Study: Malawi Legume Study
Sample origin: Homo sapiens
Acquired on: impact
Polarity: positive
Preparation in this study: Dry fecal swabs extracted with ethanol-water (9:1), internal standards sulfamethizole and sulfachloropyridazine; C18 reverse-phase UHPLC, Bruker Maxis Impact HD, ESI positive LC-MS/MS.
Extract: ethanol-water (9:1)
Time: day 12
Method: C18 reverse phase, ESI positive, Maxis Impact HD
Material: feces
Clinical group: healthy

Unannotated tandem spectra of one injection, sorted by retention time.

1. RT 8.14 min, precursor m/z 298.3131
strong (>30%): 298.316
medium (5-30%): 83.086 123.087 136.073 184.876 184.894 252.881
weak (<5%): 251.947 257.244

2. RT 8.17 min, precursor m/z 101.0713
strong (>30%): 101.072
medium (5-30%): 83.084

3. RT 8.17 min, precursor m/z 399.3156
strong (>30%): 399.313
medium (5-30%): 80.946 82.945 86.100 139.077 221.152 269.140 312.047 316.874 380.256

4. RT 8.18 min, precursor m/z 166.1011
strong (>30%): 124.088 166.100
medium (5-30%): 107.062 125.089
weak (<5%): 83.058 85.040 109.078 126.068 148.087 151.011

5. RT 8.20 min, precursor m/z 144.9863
strong (>30%): 121.967 144.984
medium (5-30%): 131.960
weak (<5%): 102.067 118.004 120.965 123.964

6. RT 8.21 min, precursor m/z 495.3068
strong (>30%): 495.308
medium (5-30%): 184.077
weak (<5%): 147.999 226.953 235.987 244.157 287.961 300.995 301.022 435.316

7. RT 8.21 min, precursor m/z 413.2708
strong (>30%): 413.272
medium (5-30%): 80.945 125.066 183.108 184.888 195.150 216.934 247.088 335.343 343.220

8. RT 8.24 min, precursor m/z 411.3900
strong (>30%): 109.103
medium (5-30%): 110.104 127.112 153.093 227.031 240.021 267.276
weak (<5%): 129.075 155.168 179.030

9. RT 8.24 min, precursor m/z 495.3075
strong (>30%): 495.305
medium (5-30%): 177.113 184.076 184.891
weak (<5%): 152.011 180.995 229.219 234.028 249.267 329.136

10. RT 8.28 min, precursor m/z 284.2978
strong (>30%): 284.299
medium (5-30%): 101.069 151.011 190.880 216.902 216.924 242.290 244.161 250.919 281.119

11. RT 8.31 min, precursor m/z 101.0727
strong (>30%): 101.073
weak (<5%): 83.087

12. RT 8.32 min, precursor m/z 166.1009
strong (>30%): 124.088 166.100
medium (5-30%): 125.086 148.089
weak (<5%): 83.062 84.045 123.980 140.182 141.988 151.008

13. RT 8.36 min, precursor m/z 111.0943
strong (>30%): 88.005 97.010 98.007 106.016 111.093
medium (5-30%): 83.999 106.987 107.022

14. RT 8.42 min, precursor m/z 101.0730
strong (>30%): 101.072
medium (5-30%): 98.011
weak (<5%): 83.078 88.997

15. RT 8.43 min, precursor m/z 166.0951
strong (>30%): 124.089
medium (5-30%): 83.063 125.089
weak (<5%): 101.990 122.085 126.078 133.085 134.045 148.086 150.070

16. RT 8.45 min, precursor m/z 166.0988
strong (>30%): 124.089 166.101
medium (5-30%): 107.061 125.079
weak (<5%): 83.055 84.046 124.059 124.925 127.066 150.070

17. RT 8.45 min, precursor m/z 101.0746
strong (>30%): 101.073
medium (5-30%): 83.086
weak (<5%): 94.943

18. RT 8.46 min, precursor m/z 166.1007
strong (>30%): 124.089 166.100
medium (5-30%): 125.070 148.091
weak (<5%): 81.041 83.059 84.047 107.063 125.109 133.086

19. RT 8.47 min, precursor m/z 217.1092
strong (>30%): 217.106
medium (5-30%): 80.949 90.975 123.081 135.937 135.972 146.086 152.072 198.191 199.143

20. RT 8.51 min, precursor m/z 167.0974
strong (>30%): 124.087
medium (5-30%): 125.074 149.071 152.009 167.100
weak (<5%): 108.057 126.068 126.103 126.115 150.069

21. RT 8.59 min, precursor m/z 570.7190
strong (>30%): 570.718
medium (5-30%): 125.128 209.118 233.035 270.959 271.165 332.214 394.923 404.120 532.368

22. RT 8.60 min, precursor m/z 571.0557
strong (>30%): 571.056
medium (5-30%): 117.089 184.886 226.957 233.171 268.940 337.104 400.675 454.862 569.434

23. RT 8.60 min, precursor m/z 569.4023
strong (>30%): 81.031 117.087 148.019 175.141 184.895 186.112 195.973 346.790 467.812 566.571

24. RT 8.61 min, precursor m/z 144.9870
strong (>30%): 121.966
medium (5-30%): 123.965 131.961
weak (<5%): 85.042 104.046

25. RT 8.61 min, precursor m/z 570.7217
strong (>30%): 570.721
medium (5-30%): 81.031 117.091 175.132 186.123 215.151 226.956 233.033 273.191 568.563

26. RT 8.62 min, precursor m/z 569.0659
strong (>30%): 117.094 175.133 233.173 253.929 282.272 285.808 362.929 413.218 556.249 567.376

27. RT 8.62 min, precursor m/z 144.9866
strong (>30%): 121.966
medium (5-30%): 85.041 104.044 131.961
weak (<5%): 84.083 116.979 122.965 123.962

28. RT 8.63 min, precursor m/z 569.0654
strong (>30%): 81.024 117.087 186.096 186.123 215.147 226.963 362.927 429.267 430.912
medium (5-30%): 400.733

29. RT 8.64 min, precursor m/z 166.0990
strong (>30%): 124.086 166.098
medium (5-30%): 125.083 148.087
weak (<5%): 84.040 107.062 119.977

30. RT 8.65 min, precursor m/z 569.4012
strong (>30%): 80.947 117.092 184.888 273.190 286.866 310.313
medium (5-30%): 215.145 216.918 302.825 331.211

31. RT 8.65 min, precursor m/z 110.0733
strong (>30%): 106.014 110.071
medium (5-30%): 88.005 93.044 96.008 97.009 100.012

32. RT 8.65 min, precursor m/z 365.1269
strong (>30%): 90.976 123.109 149.025 158.960 184.890 193.085 198.112 321.274 363.169
medium (5-30%): 256.014

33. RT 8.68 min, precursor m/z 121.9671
strong (>30%): 121.968 122.097
medium (5-30%): 120.968 121.074 122.071

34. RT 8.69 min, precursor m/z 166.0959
strong (>30%): 124.087 166.098
medium (5-30%): 125.084 148.085
weak (<5%): 82.028 84.042 85.037 107.059 126.035 151.006

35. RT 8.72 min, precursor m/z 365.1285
strong (>30%): 90.975 149.026 158.968 184.891 206.890 226.958 241.850 250.872 320.835 340.161

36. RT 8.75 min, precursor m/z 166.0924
strong (>30%): 124.086
medium (5-30%): 84.043 107.062 125.081 148.089
weak (<5%): 85.071 108.065 109.071 110.070 124.049

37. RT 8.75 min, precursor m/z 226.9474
strong (>30%): 90.976 158.961
medium (5-30%): 107.967 117.980 158.999 162.988 184.078 185.994 189.096 199.068

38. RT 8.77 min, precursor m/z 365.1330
strong (>30%): 158.963 226.952 243.094 250.892 252.873 363.176
medium (5-30%): 80.947 137.052 319.045 355.161

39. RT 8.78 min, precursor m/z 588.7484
strong (>30%): 81.029 117.091 175.133 186.122 215.143 216.153 247.835 271.154 563.380 585.464

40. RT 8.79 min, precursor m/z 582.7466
strong (>30%): 81.030 87.041 117.072 117.093 157.137 175.129 184.887 233.170 429.274 494.894

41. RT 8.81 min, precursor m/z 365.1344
strong (>30%): 365.136
medium (5-30%): 90.977 158.966
weak (<5%): 99.080 107.968 184.887 226.951 252.880 298.865 309.271

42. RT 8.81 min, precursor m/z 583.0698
strong (>30%): 81.031 87.045 117.092 203.123 263.959 331.956 375.941 383.999 399.939 580.309

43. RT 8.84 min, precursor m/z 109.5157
strong (>30%): 87.998 97.010 106.015

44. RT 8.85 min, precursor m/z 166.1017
strong (>30%): 124.087
medium (5-30%): 84.044 125.073 125.082 148.088
weak (<5%): 80.953 83.058 124.038 125.010 149.071

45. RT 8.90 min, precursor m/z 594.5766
strong (>30%): 236.237 264.269 576.571 577.574
medium (5-30%): 184.888 265.275 282.277 310.307 504.923 591.070

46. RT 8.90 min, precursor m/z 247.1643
strong (>30%): 124.087
medium (5-30%): 80.946 148.085 149.088 165.115 206.141 247.162
weak (<5%): 113.075 169.079 205.915

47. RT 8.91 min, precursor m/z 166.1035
strong (>30%): 124.086
medium (5-30%): 84.042 125.081 151.011
weak (<5%): 113.042 120.087 121.082 123.089 123.915 148.082

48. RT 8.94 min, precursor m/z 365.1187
strong (>30%): 90.975 158.965 226.955 243.098 363.201
medium (5-30%): 87.046 229.041 252.889 305.109 363.148

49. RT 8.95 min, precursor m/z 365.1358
strong (>30%): 365.135
medium (5-30%): 158.962 226.948
weak (<5%): 90.975 93.066 123.043 162.052 184.893 243.096 252.872

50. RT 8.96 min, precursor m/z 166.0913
strong (>30%): 124.087
medium (5-30%): 84.040 125.083 148.085 150.065
weak (<5%): 81.042 107.062 126.087 149.134 150.081

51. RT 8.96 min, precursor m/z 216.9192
strong (>30%): 80.947
medium (5-30%): 90.973 149.081 158.095 174.087 177.060 182.069 190.095 202.131

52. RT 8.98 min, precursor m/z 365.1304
strong (>30%): 90.976 226.952
medium (5-30%): 158.961 182.900 215.930 262.108 298.977 342.144 347.247 363.294

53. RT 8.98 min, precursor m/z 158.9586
strong (>30%): 90.977
medium (5-30%): 117.059 135.963

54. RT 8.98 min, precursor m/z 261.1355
strong (>30%): 124.086 126.028 147.077 148.018 165.022 173.100 192.061 203.055 218.123 245.157

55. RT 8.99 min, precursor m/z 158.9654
strong (>30%): 90.976
medium (5-30%): 99.080 117.045 132.999

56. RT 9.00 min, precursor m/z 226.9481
strong (>30%): 90.976 158.964
medium (5-30%): 108.975 117.982
weak (<5%): 120.970 143.964 167.090 176.977 200.115 204.996

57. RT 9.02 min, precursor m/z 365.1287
strong (>30%): 90.977 97.069 158.964 184.885 226.945 252.879 363.154
medium (5-30%): 105.003 253.884 294.941

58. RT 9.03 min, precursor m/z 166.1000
strong (>30%): 124.087 166.097
medium (5-30%): 125.083 148.083
weak (<5%): 109.071 123.092 123.848 126.066 147.969 149.090

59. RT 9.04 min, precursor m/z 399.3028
strong (>30%): 123.041 184.890 233.033 284.808 341.094 352.799 397.184 397.220 397.255 397.294

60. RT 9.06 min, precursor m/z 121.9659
strong (>30%): 121.966
medium (5-30%): 82.066

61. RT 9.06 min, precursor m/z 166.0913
strong (>30%): 124.087
medium (5-30%): 83.059 125.088 148.085
weak (<5%): 107.062 108.063 111.092 149.068 149.094 151.070

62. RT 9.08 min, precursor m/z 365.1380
strong (>30%): 365.136
medium (5-30%): 90.976 158.966 184.887 226.955
weak (<5%): 123.040 170.031 227.946 363.193 363.229

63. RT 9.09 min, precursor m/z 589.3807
strong (>30%): 587.548
medium (5-30%): 87.041 90.976 226.953 589.388
weak (<5%): 257.156 287.183 359.198 435.302 474.226

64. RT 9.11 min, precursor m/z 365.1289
strong (>30%): 90.975 158.966 226.954
medium (5-30%): 162.998 184.891 251.093 252.873 363.031 363.176 363.213

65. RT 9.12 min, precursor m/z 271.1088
strong (>30%): 189.113 230.141 231.125
medium (5-30%): 85.099 107.965 133.993 134.994 148.088 151.077 214.110

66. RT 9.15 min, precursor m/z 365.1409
strong (>30%): 365.136
medium (5-30%): 90.975 226.951
weak (<5%): 158.055 158.969 162.996 184.887 243.100 299.122 363.182

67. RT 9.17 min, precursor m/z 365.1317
strong (>30%): 365.137
medium (5-30%): 90.976 158.963 226.950
weak (<5%): 132.987 168.031 184.832 184.888 209.077 226.912

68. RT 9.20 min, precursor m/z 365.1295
strong (>30%): 90.978 158.964 226.954
medium (5-30%): 87.977 151.199 174.016 230.034 243.100 263.934 363.285

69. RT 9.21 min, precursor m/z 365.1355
strong (>30%): 365.137
medium (5-30%): 158.963 226.948
weak (<5%): 80.949 90.978 184.887 223.035 228.967 252.877 363.178

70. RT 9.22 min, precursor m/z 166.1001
strong (>30%): 124.087 166.098
medium (5-30%): 148.087
weak (<5%): 84.042 103.058 107.060 125.080 149.065 149.082 159.050

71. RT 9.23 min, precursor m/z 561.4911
strong (>30%): 226.953 559.380 559.520 561.485
medium (5-30%): 90.977 158.965 282.275 310.309 311.313 337.096

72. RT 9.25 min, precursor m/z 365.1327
strong (>30%): 365.136
medium (5-30%): 90.975 158.963 226.950
weak (<5%): 170.046 184.890 226.921 252.875 298.969 363.190

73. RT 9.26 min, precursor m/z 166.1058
strong (>30%): 124.087
medium (5-30%): 84.044 107.060 125.073 148.084
weak (<5%): 79.055 85.921 125.088 149.094

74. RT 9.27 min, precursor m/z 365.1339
strong (>30%): 365.138
medium (5-30%): 90.976 158.965 226.952
weak (<5%): 151.092 198.862 226.844 243.102 252.872 363.213

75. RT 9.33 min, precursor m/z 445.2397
strong (>30%): 443.336 445.237
medium (5-30%): 216.920 274.175 305.146 315.104 341.195 353.794 399.239 399.945

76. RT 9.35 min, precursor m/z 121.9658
strong (>30%): 121.967
medium (5-30%): 80.050 82.064 83.062 105.066

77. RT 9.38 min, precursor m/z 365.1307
strong (>30%): 365.135
medium (5-30%): 90.974 158.965 226.951
weak (<5%): 100.903 104.008 182.893 253.926 363.182 363.213

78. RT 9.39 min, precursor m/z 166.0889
strong (>30%): 124.087
medium (5-30%): 125.085 148.083 149.074
weak (<5%): 83.058 84.046 123.092 124.048 125.066 126.076

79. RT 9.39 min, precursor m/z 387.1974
strong (>30%): 385.285 387.197
medium (5-30%): 80.946 130.970 152.007 190.026 216.925 258.019 341.199 385.258

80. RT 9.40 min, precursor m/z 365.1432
strong (>30%): 90.977 158.963 226.952
medium (5-30%): 127.086 137.093 158.929 184.883 223.896 295.897 363.181

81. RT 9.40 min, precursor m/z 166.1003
strong (>30%): 124.086 166.098
medium (5-30%): 125.087 148.093
weak (<5%): 83.059 84.044 138.096 150.069

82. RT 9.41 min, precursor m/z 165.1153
strong (>30%): 124.087 165.112
medium (5-30%): 123.096 125.073 148.089
weak (<5%): 83.063 84.045 97.079 136.112 149.070

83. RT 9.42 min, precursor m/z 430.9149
strong (>30%): 226.952 429.279
medium (5-30%): 90.978 152.009 158.963 297.107 388.194 428.311 429.200 429.307

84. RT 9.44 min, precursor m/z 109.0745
strong (>30%): 109.076
medium (5-30%): 93.044
weak (<5%): 88.002

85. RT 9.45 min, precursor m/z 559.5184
strong (>30%): 90.976 559.517
medium (5-30%): 133.093 279.281 357.189 405.093 515.326 556.386 557.290 557.357

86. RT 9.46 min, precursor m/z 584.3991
strong (>30%): 124.091 494.896 582.367 582.863 584.401
medium (5-30%): 195.974 226.960 235.139 553.352 559.372

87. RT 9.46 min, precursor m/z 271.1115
strong (>30%): 135.001 148.087 230.141
medium (5-30%): 124.087 150.107 203.057 205.060 231.129 254.258 265.740

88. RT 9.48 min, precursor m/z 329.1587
strong (>30%): 90.976 329.157
medium (5-30%): 138.062 148.089 149.057 158.961 197.079 239.134 255.121 327.221

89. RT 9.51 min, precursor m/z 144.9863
strong (>30%): 121.965
medium (5-30%): 131.962
weak (<5%): 85.037 122.972 123.963

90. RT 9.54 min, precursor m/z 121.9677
strong (>30%): 121.966
medium (5-30%): 83.061

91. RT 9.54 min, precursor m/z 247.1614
strong (>30%): 124.086
medium (5-30%): 124.058 125.092 148.086 165.114 206.140 247.164
weak (<5%): 90.975 137.967 166.099

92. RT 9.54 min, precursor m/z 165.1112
strong (>30%): 124.086 148.087 165.113
medium (5-30%): 83.058 107.059 115.088 125.071
weak (<5%): 125.092 126.082 149.083

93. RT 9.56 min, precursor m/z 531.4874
strong (>30%): 226.952 531.489
medium (5-30%): 158.961 170.028 190.019 333.325 349.941 409.222 436.942 529.537

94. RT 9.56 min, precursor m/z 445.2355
strong (>30%): 443.331 445.238
medium (5-30%): 175.947 263.953 331.941 349.118 399.237 400.250 443.222
weak (<5%): 207.135

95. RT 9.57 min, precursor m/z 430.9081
strong (>30%): 90.976 226.951 429.280
medium (5-30%): 158.963 191.018 227.965 302.995 428.299 429.169 429.382

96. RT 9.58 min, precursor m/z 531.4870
strong (>30%): 531.486
medium (5-30%): 158.963 226.952 235.967
weak (<5%): 90.976 115.967 226.908 507.340 516.874 519.590

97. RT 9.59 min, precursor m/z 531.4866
strong (>30%): 531.486
medium (5-30%): 90.976 226.953
weak (<5%): 104.008 158.965 195.973 325.269 436.933 474.831 529.354

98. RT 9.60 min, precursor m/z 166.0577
strong (>30%): 124.087
medium (5-30%): 148.085 149.081
weak (<5%): 84.046 84.063 85.040 107.059 123.873 125.091 126.069

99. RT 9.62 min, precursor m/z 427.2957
strong (>30%): 90.977 158.964 226.951
medium (5-30%): 89.992 168.185 242.845 258.003 295.148 425.232 425.286

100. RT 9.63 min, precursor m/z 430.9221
strong (>30%): 90.977 158.962 226.952
medium (5-30%): 184.887 216.924 296.121 363.881 428.305 428.336 429.285
